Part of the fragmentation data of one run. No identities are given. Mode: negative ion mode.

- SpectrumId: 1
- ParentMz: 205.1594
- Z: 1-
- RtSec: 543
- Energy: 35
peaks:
(56.9946,1)|(166.0535,2)|(189.1279,1)|(205.1594,100)
//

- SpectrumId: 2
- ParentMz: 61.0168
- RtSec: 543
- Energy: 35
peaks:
(60.9919,100)
//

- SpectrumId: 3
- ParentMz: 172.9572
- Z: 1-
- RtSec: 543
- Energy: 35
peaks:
(65.0133,2)|(74.9927,21)|(76.9687,3)|(81.0446,1)|(90.9701,5)|(91.0290,2)|(94.9794,2)|(105.0448,2)
(111.0805,2)|(119.0240,2)|(131.0351,1)|(132.0556,5)|(132.9834,41)|(146.0353,2)|(146.0715,2)|(154.9466,100)
(155.9461,1)|(172.9574,32)
//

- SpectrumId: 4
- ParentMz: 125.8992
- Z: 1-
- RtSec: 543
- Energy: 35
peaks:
(53.8727,2)|(54.3619,2)|(54.8850,3)|(63.1002,2)|(80.4385,2)|(99.6600,2)|(110.8337,3)|(125.8988,100)
//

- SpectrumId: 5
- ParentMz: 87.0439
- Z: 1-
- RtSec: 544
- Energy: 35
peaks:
(54.9513,2)|(74.9921,2)|(76.8999,2)|(84.0690,2)|(87.0439,100)
//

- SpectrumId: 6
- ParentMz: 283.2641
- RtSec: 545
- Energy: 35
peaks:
(61.9872,67)|(94.9797,1)|(283.2644,100)
//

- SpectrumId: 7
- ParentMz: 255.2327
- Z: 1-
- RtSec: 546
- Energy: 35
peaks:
(255.0880,1)|(255.2330,100)
//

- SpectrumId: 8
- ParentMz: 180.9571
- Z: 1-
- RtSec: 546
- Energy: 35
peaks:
(74.9926,100)|(78.9579,2)|(80.9156,4)|(91.0178,2)|(95.9751,2)|(135.0082,2)|(137.0351,2)|(140.9647,48)
(153.0186,3)|(158.9754,12)|(169.1339,1)|(180.9576,5)
//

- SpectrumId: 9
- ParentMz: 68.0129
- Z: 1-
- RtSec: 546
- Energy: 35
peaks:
(50.0024,35)|(51.8788,1)|(59.2093,1)|(65.9974,3)|(68.0130,100)
//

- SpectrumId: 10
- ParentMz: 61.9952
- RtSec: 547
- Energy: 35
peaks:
(61.9872,100)|(61.9952,26)
//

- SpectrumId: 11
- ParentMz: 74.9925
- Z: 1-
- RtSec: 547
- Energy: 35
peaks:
(59.9661,1)|(74.9926,100)
//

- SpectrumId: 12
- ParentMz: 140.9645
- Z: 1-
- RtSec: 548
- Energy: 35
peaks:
(63.9613,10)|(74.9926,100)|(75.9933,2)|(93.0332,1)|(134.0029,1)|(140.9644,1)
//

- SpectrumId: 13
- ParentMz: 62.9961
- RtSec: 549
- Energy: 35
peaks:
(60.9919,1)|(62.9962,100)
//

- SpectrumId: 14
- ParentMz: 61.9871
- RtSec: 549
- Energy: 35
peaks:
(61.9872,100)|(61.9952,26)
//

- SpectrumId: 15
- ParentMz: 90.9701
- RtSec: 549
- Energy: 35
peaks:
(50.0024,11)|(53.0544,1)|(59.0126,1)|(59.9661,4)|(61.9253,1)|(64.0181,2)|(70.0341,1)|(73.0969,1)
(74.9896,30)|(75.9611,4)|(90.9702,100)
//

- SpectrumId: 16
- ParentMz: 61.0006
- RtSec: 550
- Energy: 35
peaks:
(60.9919,100)
//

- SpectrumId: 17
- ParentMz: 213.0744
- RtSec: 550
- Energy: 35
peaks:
(63.9613,10)|(64.9691,22)|(65.9685,1)|(66.9649,1)|(92.0494,3)|(93.0528,4)|(134.0271,1)|(136.0428,3)
(137.0464,2)|(141.0007,4)|(142.0042,5)|(146.0965,1)|(147.1000,7)|(148.1123,1)|(149.1157,12)|(156.0117,2)
(157.0154,2)|(213.0782,100)
//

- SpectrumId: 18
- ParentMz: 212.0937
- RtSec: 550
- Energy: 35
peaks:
(63.9612,46)|(64.9691,100)|(92.0494,29)|(93.0334,4)|(134.0273,4)|(136.0428,21)|(141.0006,40)|(146.0966,39)
(148.1123,60)|(156.0117,19)
//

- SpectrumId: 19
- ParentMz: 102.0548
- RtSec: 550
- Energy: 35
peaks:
(53.6299,3)|(54.4149,3)|(58.5851,3)|(67.1271,3)|(73.0283,64)|(76.4759,4)|(83.2511,3)|(102.0549,100)
//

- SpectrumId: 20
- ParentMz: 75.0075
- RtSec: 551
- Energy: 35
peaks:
(59.9661,100)
//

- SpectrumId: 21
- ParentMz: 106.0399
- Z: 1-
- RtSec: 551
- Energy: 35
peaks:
(59.9953,3)|(64.0181,11)|(65.0134,15)|(103.9193,1)|(106.0400,100)
//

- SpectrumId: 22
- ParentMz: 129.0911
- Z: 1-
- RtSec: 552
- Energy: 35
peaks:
(54.3959,14)|(59.1230,16)|(59.5678,18)|(67.9557,17)|(70.3574,19)|(72.7119,15)|(72.8735,17)|(87.6224,17)
(96.4897,17)|(98.6397,16)|(112.7174,18)|(123.8649,17)|(129.0913,100)
//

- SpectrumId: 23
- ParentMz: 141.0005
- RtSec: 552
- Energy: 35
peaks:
(63.9612,8)|(74.9926,100)|(75.9934,4)|(93.0334,2)|(141.0005,9)
//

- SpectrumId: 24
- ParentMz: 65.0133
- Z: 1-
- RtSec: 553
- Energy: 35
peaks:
(64.0055,2)|(64.9691,2)|(65.0133,100)
//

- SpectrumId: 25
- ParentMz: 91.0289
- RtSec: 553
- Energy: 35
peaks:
(50.0024,22)|(56.0881,2)|(59.0127,2)|(59.9661,8)|(64.0181,3)|(65.0133,3)|(72.9422,2)|(72.9662,2)
(73.0209,2)|(73.0238,2)|(74.9896,63)|(75.9610,14)|(91.0290,100)
//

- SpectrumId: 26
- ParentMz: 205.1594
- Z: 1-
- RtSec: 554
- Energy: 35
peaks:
(56.9946,1)|(123.9008,1)|(166.0537,2)|(189.1275,1)|(205.1594,100)
//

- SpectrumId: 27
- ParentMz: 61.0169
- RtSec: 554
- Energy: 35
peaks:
(60.9919,100)
//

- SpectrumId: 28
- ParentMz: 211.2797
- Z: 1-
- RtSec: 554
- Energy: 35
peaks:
(63.9613,53)|(64.9691,100)|(79.9562,2)|(91.9800,2)|(92.0494,30)|(93.0334,4)|(134.0273,3)|(136.0429,21)
(141.0007,35)|(146.0967,33)|(148.1123,53)|(150.0222,1)|(156.0117,16)
//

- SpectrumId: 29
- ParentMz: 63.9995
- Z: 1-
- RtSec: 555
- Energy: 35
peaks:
(59.0899,3)|(63.9995,100)
//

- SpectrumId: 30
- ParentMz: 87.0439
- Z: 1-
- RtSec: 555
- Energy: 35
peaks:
(59.0350,2)|(69.9715,4)|(73.0418,3)|(73.0996,2)|(73.1036,3)|(75.8750,3)|(82.9953,2)|(87.0439,100)
//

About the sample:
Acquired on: Q Exactive
Preparation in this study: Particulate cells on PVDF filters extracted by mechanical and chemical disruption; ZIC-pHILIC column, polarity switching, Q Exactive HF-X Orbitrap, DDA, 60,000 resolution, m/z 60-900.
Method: HILIC negative mode DDA
Material: standard mix of compounds in water
Run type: standard
This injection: sample source: Standards; chromatography: HILIC; SeQuant ZIC- pHILIC (150 x 2.1mm,5um)
Project: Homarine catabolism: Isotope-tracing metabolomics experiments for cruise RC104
